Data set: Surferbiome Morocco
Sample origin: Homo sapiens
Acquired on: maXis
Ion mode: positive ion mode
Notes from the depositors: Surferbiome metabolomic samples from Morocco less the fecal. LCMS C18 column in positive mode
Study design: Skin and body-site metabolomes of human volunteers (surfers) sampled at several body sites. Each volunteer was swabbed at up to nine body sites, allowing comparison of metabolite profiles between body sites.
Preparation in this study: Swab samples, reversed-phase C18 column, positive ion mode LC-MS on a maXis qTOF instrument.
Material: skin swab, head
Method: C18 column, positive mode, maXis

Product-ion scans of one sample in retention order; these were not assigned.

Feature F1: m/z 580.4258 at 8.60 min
* 101.0975 : 59
* 109.1051 : 57
* 115.1120 : 100
* 133.0910 : 88
* 140.1188 : 55
* 173.1545 : 98
* 183.1036 : 59
* 185.1363 : 72
* 214.1610 : 66
* 221.1417 : 70
* 337.1039 : 81
* 391.2987 : 57
* 562.5262 : 62
* 578.6575 : 58

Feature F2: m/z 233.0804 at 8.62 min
* 109.9102 : 3
* 124.0092 : 1
* 138.1118 : 8
* 173.1291 : 10
* 181.1399 : 6
* 192.1156 : 8
* 216.1740 : 12
* 233.0803 : 100

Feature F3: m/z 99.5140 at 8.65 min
* 92.0088 : 100

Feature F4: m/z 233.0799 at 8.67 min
* 129.0920 : 9
* 214.1299 : 11
* 216.1301 : 10
* 217.1044 : 11
* 233.0797 : 100

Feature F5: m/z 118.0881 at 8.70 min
* 100.1162 : 13
* 103.8703 : 9
* 114.0626 : 11
* 118.0879 : 100

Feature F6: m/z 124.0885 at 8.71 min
* 123.0927 : 16
* 123.9649 : 6
* 124.0334 : 10
* 124.0892 : 100
* 124.1287 : 6

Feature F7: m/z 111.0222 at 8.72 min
* 88.0032 : 33
* 100.0148 : 100
* 100.0565 : 10
* 100.1241 : 5
* 101.0312 : 19
* 106.0167 : 29
* 109.0278 : 27

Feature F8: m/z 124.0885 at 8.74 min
* 83.0611 : 6
* 105.0141 : 7
* 124.0891 : 100

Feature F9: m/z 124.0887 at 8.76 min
* 81.0665 : 3
* 124.0891 : 100

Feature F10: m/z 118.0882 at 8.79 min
* 101.0373 : 7
* 118.0884 : 100

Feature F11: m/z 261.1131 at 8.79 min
* 120.8988 : 72
* 123.0790 : 53
* 132.1684 : 20
* 145.0585 : 19
* 185.1213 : 75
* 207.1311 : 100
* 216.1127 : 71
* 243.1524 : 49
* 245.1310 : 69

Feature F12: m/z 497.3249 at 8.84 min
* 81.0737 : 13
* 132.1044 : 9
* 151.0667 : 10
* 165.0567 : 12
* 191.1772 : 9
* 228.2455 : 9
* 271.0976 : 9
* 339.1519 : 10
* 387.2355 : 9
* 454.3354 : 9
* 475.4003 : 9
* 479.4006 : 13
* 495.5209 : 10
* 497.3271 : 100
